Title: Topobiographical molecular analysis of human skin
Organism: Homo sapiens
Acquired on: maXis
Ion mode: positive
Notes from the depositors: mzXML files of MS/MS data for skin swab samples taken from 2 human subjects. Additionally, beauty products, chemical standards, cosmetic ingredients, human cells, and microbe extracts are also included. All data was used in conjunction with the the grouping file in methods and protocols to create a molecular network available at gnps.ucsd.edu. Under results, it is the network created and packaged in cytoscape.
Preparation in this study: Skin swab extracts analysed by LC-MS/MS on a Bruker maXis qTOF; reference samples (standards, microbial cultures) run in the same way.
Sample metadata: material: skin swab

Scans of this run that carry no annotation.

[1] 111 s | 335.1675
over 50%: [145.051 149.058 150.061 315.110]
20 to 50%: [99.051 105.034 109.025 110.076 116.035 120.055 127.038 129.098 134.103 152.056 169.053 215.101 233.100 257.122 298.139 318.149 327.865 331.200]

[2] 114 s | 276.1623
over 50%: [136.075 188.067 195.093 205.097 257.244]
20 to 50%: [129.101 140.074 146.059 148.844 153.096 170.058 177.088 188.108 200.088 223.140 227.018 230.125 257.097 258.124 261.133 268.142 270.047]

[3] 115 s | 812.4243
over 50%: [110.072]
20 to 50%: [93.050 161.089 172.078 194.095 211.115 220.121 240.123 252.112 267.163 282.119 283.113 603.948 742.262 761.255 804.664 806.334 808.364 810.365]
5 to 20%: [95.058 111.077 149.082]

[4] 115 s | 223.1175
over 50%: [99.044 103.012 105.063 107.084 122.052 123.080 123.118 137.062 141.956 144.041 147.114 148.052 165.996 167.061 176.071 181.120 182.992 186.112 197.135 200.045 204.969 205.084]

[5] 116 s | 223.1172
over 50%: [120.084 141.960 149.096 168.108 177.086 197.132 205.084]
20 to 50%: [108.956 116.988 123.096 125.009 137.027 149.067 159.970 169.092 173.026 173.995 175.086 184.072 190.118 207.059 218.066]

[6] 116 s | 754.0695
over 50%: [110.068 271.100 422.679 454.178 598.277 619.270]
20 to 50%: [125.100 151.963 185.093 199.076 268.135 362.157 400.188 408.160 428.215 514.259 552.225 599.252 656.977 681.286 711.578 731.973]

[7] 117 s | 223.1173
over 50%: [91.019 100.888 107.082 118.081 134.094 135.074 136.114 137.025 138.961 140.996 141.093 141.957 142.020 142.067 148.040 157.069 163.048 197.089 205.085 207.063 217.072 221.160]

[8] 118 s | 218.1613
over 50%: [183.100]
5 to 20%: [91.055 99.048 100.048 107.117 110.080 123.079 123.131 125.098 137.097 141.057 141.097 146.055 147.078 149.091 155.112 165.090 166.091 167.109 167.130 184.102 206.112]

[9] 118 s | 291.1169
over 50%: [123.044 139.039]
20 to 50%: [165.053]
5 to 20%: [115.054 119.049 124.049 140.041 147.044 169.047 179.063 207.063 249.069 273.070]
up to 5%: [153.055 161.062 181.046 208.064]

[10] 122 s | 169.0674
over 50%: [141.054]
20 to 50%: [109.027 111.007 126.031 142.060]
5 to 20%: [95.083 107.089 109.059 111.047 112.020 125.060 126.065 129.036 130.012 139.040 140.946 149.099 151.075 155.969 157.014 167.092 167.117]

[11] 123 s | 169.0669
over 50%: [141.054]
20 to 50%: [125.059]
5 to 20%: [93.035 109.028 109.063 110.035 111.006 123.043 126.030 142.057 167.071]
up to 5%: [151.041 153.093]

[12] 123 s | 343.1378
over 50%: [163.075]
20 to 50%: [105.033 181.050]
5 to 20%: [108.022 109.032 122.026 125.022 140.044 153.053 166.062 171.105 182.053 193.051 226.117 227.933 229.121 244.108 250.080 308.171 317.118 325.089 341.190]

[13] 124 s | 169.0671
over 50%: [141.055]
20 to 50%: [109.028 126.032]
5 to 20%: [109.065 111.007 125.059 139.078 142.058 151.040 151.075]
up to 5%: [111.046 111.080 154.028]

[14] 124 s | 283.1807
over 50%: [112.049 133.113 139.111 147.117 192.074 239.024 242.079 259.077 265.143]
20 to 50%: [95.048 111.959 125.096 143.086 152.964 155.089 170.055 173.092 184.086 196.180 245.131 248.028 265.015]

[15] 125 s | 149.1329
over 50%: [105.033]
5 to 20%: [89.025 103.025 106.038 107.048 113.961 117.090 120.057 121.066 123.027 124.987 128.044 128.988 130.032 131.107 132.007 132.108 146.026 147.038]

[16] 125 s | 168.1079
over 50%: [149.116]
20 to 50%: [117.092]
5 to 20%: [121.054 123.046 131.106 139.076 141.057 148.077 150.123 151.118 166.142]
up to 5%: [107.084 131.052 132.065]

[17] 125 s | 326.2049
over 50%: [280.163]
20 to 50%: [139.116 168.094 178.090 281.163]
5 to 20%: [108.072 110.070 119.064 133.104 147.035 149.061 166.014 173.136 182.052 200.071 208.020 232.112 239.089 246.128 279.146 296.168 309.149]

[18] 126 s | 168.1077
over 50%: [149.117]
20 to 50%: [117.091]
5 to 20%: [105.069 106.084 107.088 109.066 112.046 121.050 126.951 129.025 131.108 150.117 151.075 151.124 159.089 163.027]
up to 5%: [92.079 113.964 123.078 141.015 151.006 156.131]

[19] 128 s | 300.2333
over 50%: [137.060 283.175]
20 to 50%: [133.086]
5 to 20%: [122.036 128.060 152.066 157.091 159.993 169.064 177.112 178.092 227.031 243.127 250.033 253.084 255.078 257.247 258.254 273.111 284.182 285.115 291.108]

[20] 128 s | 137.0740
over 50%: [122.036]
20 to 50%: [91.053 94.039 94.976 97.030 97.923 103.039 105.069 107.047 109.067 112.047 116.043 119.051 121.039 121.064]

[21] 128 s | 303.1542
over 50%: [137.060]
5 to 20%: [94.041 122.036 138.063]
up to 5%: [241.085 273.111]

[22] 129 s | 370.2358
over 50%: [171.101 223.095]
20 to 50%: [93.045 95.059 110.069 133.110 136.047 136.070 143.119 163.047 167.040 181.104 192.122 193.099 201.065 259.083 259.122 291.176 295.689 302.100 354.161 368.133]

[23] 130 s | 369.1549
over 50%: [127.076 139.053 171.099 172.068 178.148 223.096 295.105 305.069 342.208 351.118 366.140]
20 to 50%: [109.037 120.985 136.084 175.030 253.184 259.029 278.081 283.090 350.176 361.102 361.216]

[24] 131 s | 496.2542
over 50%: [185.081]
20 to 50%: [153.054 154.061]
5 to 20%: [125.059 139.036 186.085 187.091 281.100 337.106 347.134]
up to 5%: [110.035 115.038 133.046 170.056 227.091 251.092 317.129 432.130]

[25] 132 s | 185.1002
over 50%: [153.054 154.062]
5 to 20%: [95.011 95.084 99.045 110.036 111.040 123.042 125.060 126.062 139.038 141.090 141.958 151.074 163.941 170.055 183.138]
up to 5%: [78.045 99.972 165.093 169.057 169.079]

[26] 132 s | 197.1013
over 50%: [151.039 179.070]
20 to 50%: [125.059 180.073]
5 to 20%: [108.021 134.036 138.105 151.075 152.041 153.089 181.085]
up to 5%: [95.046 103.055 111.046 112.018 122.035 126.069 135.080 137.061 139.075 149.059 160.990]

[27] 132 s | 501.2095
over 50%: [185.083 197.095 213.092 257.101 281.137 283.144 313.126 324.117 344.053 355.127 363.172 438.484 485.098]
20 to 50%: [167.068 187.054 255.060 303.220 318.174 343.201 348.133 477.225 498.154]

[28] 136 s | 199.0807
over 50%: [140.047 155.069]
20 to 50%: [123.043 141.049 163.072 181.086]
5 to 20%: [81.976 95.047 121.031 121.069 125.025 137.026 142.054 153.134 156.072 157.094 163.109 164.079 167.032 181.047 182.059 197.081]

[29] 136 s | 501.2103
over 50%: [257.101]
20 to 50%: [150.064 166.055 181.055 185.020 186.079 191.065 207.063 209.079 258.097 267.159 271.113 272.069 273.143 340.088 357.101 420.250 425.040 487.233 488.761 498.005 499.173]

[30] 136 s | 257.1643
over 50%: [133.064 137.059 163.074 165.093]
20 to 50%: [105.051 105.067 111.085 117.069 123.045 125.098 126.056 135.046 139.081 170.032 173.013 175.072 181.082 193.090 210.101 228.098 239.127 241.108]

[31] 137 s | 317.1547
over 50%: [149.059]
20 to 50%: [105.034]
5 to 20%: [117.035 118.104 123.084 125.059 131.120 150.064 151.038 152.048 193.047 194.057 195.058 197.083 209.079 235.090 239.144 251.091 254.112 263.088 266.157 281.104]

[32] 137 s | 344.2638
over 50%: [327.201]
20 to 50%: [133.085 163.075 177.111 328.205]
5 to 20%: [105.033 164.078 221.137 239.146 283.174]
up to 5%: [134.090 178.118 185.076]

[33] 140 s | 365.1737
over 50%: [95.058 123.052 123.116 190.126 207.111 221.072 225.066 243.099 259.984 275.105 285.113 292.018 299.169 313.111 332.874]
20 to 50%: [119.048 120.079 137.057 179.108 213.051 266.192 362.150]

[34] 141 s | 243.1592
over 50%: [132.102 197.128 241.140]
5 to 20%: [86.013 95.047 108.094 109.091 117.069 129.064 133.103 135.079 144.103 152.105 153.089 169.120 177.094 198.134 211.132 223.098 223.131 225.123 229.141]

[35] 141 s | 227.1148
over 50%: [155.070 181.050]
20 to 50%: [140.048 153.092 169.121 209.080]
5 to 20%: [95.048 99.045 109.066 123.008 123.081 123.118 149.061 151.111 156.075 165.093 166.065 181.084 182.057 207.052 209.152 211.132]

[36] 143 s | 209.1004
over 50%: [109.069 123.080 125.087 149.059 193.088 207.098 207.136]
20 to 50%: [105.034 105.998 109.097 111.080 118.074 131.049 135.043 153.053 166.057 167.068 177.054 189.132 191.131 193.126 199.043]

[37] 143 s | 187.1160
over 50%: [123.081]
20 to 50%: [141.090 151.074]
5 to 20%: [95.086 105.070 107.087 124.084 169.085]
up to 5%: [125.096 142.094 153.088]

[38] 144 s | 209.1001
over 50%: [95.084 123.081 135.116 149.059 149.094 207.100 207.136]
20 to 50%: [95.054 97.102 105.067 108.921 109.077 119.085 121.065 124.086 140.053 153.091 161.132 163.113 168.062 189.130 201.098]

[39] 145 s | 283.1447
over 50%: [281.136]
20 to 50%: [265.142]
5 to 20%: [116.104 166.088 171.130 196.032 197.992 209.075 209.116 210.125 211.092 218.072 221.083 221.115 239.055 249.145 259.019 259.073 266.139 267.058 267.169 281.098]

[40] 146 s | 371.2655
over 50%: [133.086]
20 to 50%: [177.109 283.174 326.163 369.134]
5 to 20%: [91.059 109.020 132.098 134.091 159.068 163.083 178.112 195.127 238.092 245.059 259.087 265.160 284.182 327.202 328.177 369.190 369.220]

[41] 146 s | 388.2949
over 50%: [371.228]
20 to 50%: [133.085 177.111]
5 to 20%: [221.138 260.107 283.172 327.200 372.233]
up to 5%: [149.076 207.134 265.160 373.234]

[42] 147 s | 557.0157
over 50%: [347.148]
20 to 50%: [123.045 129.098 193.079 215.137 220.109 253.093 267.152 281.141 297.172 337.112 348.151 365.148 366.142 430.283 440.138 555.212]
5 to 20%: [163.065 167.070 283.153 463.162 528.264]

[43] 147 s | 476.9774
over 50%: [143.119 171.114]
20 to 50%: [129.103 134.047 172.115 186.124 228.139 233.079 263.080 326.215 343.161 457.267 470.931 475.266]
5 to 20%: [106.047 229.117 283.143 293.147 351.863 453.935 471.930 472.265]

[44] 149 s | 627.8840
over 50%: [283.152 365.134]
20 to 50%: [265.142 284.156 438.093 468.262 480.216 595.280 626.331]
5 to 20%: [225.090 254.094 311.106 312.154 333.669 337.100 341.162 365.198 366.134 419.211 423.204 467.189 481.361]

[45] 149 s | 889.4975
over 50%: [265.144]
20 to 50%: [247.134 266.145 445.209]
5 to 20%: [105.068 127.037 147.080 159.116 161.100 173.097 187.111 188.109 193.084 199.110 201.126 217.121 229.119 267.152 283.154 284.160 427.189 446.208]

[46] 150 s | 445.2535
over 50%: [265.144]
20 to 50%: [247.133]
5 to 20%: [266.146]
up to 5%: [217.122]

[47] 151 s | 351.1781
over 50%: [120.084 122.087 123.046 136.080 140.114 151.008 157.121 161.025 165.054 167.156 181.055 182.088 198.020 223.018 223.134 261.129 281.050 304.083 316.099 333.110 339.037 349.251]

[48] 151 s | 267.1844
over 50%: [209.115 265.141]
20 to 50%: [103.057 109.065 115.052 121.064 132.101 145.098 159.063 171.086 178.077 181.085 184.048 189.098 191.106 193.074 209.042 231.017 249.113 251.141 265.032 265.105]

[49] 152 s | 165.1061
over 50%: [105.034 109.053 163.076]
20 to 50%: [105.067 107.087 120.083 123.080 133.063]
5 to 20%: [100.929 103.031 111.018 121.061 125.094 134.046 134.072 137.060 141.982 149.100 152.063 154.088 155.977 157.071]

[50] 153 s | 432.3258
over 50%: [415.254]
20 to 50%: [133.086 177.111 416.257]
5 to 20%: [221.139 265.164 327.200 371.227 417.263]
up to 5%: [104.106 175.096 283.178]

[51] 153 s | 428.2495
over 50%: [104.106 184.073 415.251]
20 to 50%: [124.998 133.081 225.109 410.194]
5 to 20%: [97.101 98.982 132.996 160.088 166.064 177.115 185.074 220.962 243.133 258.113 272.138 303.141 389.227 418.832 426.129]

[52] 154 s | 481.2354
over 50%: [137.059 315.123]
20 to 50%: [138.060 204.120 210.066 281.135 297.110]
5 to 20%: [122.034 151.076 194.069 209.090 222.073 225.103 247.128 254.096 265.088 271.099 273.025 277.117 283.094 309.120 337.107]

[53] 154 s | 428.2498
over 50%: [104.107 184.072 410.195]
20 to 50%: [121.082 125.002 125.094 133.083 142.124 147.069 183.070 205.128 207.132 225.112 226.104 247.143 254.886 279.168 335.124 373.117 396.231 411.207 418.743]

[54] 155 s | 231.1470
over 50%: [157.085 213.113]
20 to 50%: [111.082 139.074 141.086 158.089]
5 to 20%: [121.099 131.086 132.094 137.095 143.100 153.021 155.076 159.081 167.104 175.094 179.105 184.173 195.100 197.117 213.041 215.158]

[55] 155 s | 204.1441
over 50%: [143.106 158.117]
20 to 50%: [132.100 144.110 159.122]
5 to 20%: [101.990 113.943 115.056 125.096 133.067 145.060 147.045 151.074 160.123 164.075 169.095 170.073 184.099 185.004 185.093 198.093 202.178]

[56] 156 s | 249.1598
over 50%: [157.086 213.111]
20 to 50%: [111.080 231.123 232.134]
5 to 20%: [89.036 111.854 119.025 123.074 130.986 135.826 140.086 158.091 175.095 183.049 187.101 189.089 189.133 191.059 201.048 213.044 214.119]

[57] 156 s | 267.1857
over 50%: [213.113 231.123 265.104 265.141]
20 to 50%: [157.087 167.104 189.086 203.139 207.107 221.159 237.085 247.025 249.076 249.148]
5 to 20%: [123.085 151.069 160.035 185.134 203.097 214.127 248.138 251.204]

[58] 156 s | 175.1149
over 50%: [157.085]
20 to 50%: [111.081 139.075 158.088]
5 to 20%: [105.006 105.036 105.069 106.988 113.058 113.085 115.074 116.001 127.074 128.062 129.091 130.093 131.083 147.084 149.045 155.104 159.099 160.096]

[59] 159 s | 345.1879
over 50%: [163.075]
20 to 50%: [105.034 211.074]
5 to 20%: [106.068 139.921 165.077 185.165 197.053 202.077 203.080 211.140 213.162 225.091 245.184 253.079 255.104 263.099 278.131 291.108 309.111 329.047 342.185]

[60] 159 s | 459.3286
over 50%: [133.086 177.111]
5 to 20%: [129.097 131.073 134.086 143.081 150.103 151.090 214.152 224.187 227.099 242.903 265.164 268.161 269.080 311.120 327.207 347.128 391.104 402.470 405.131 415.254]
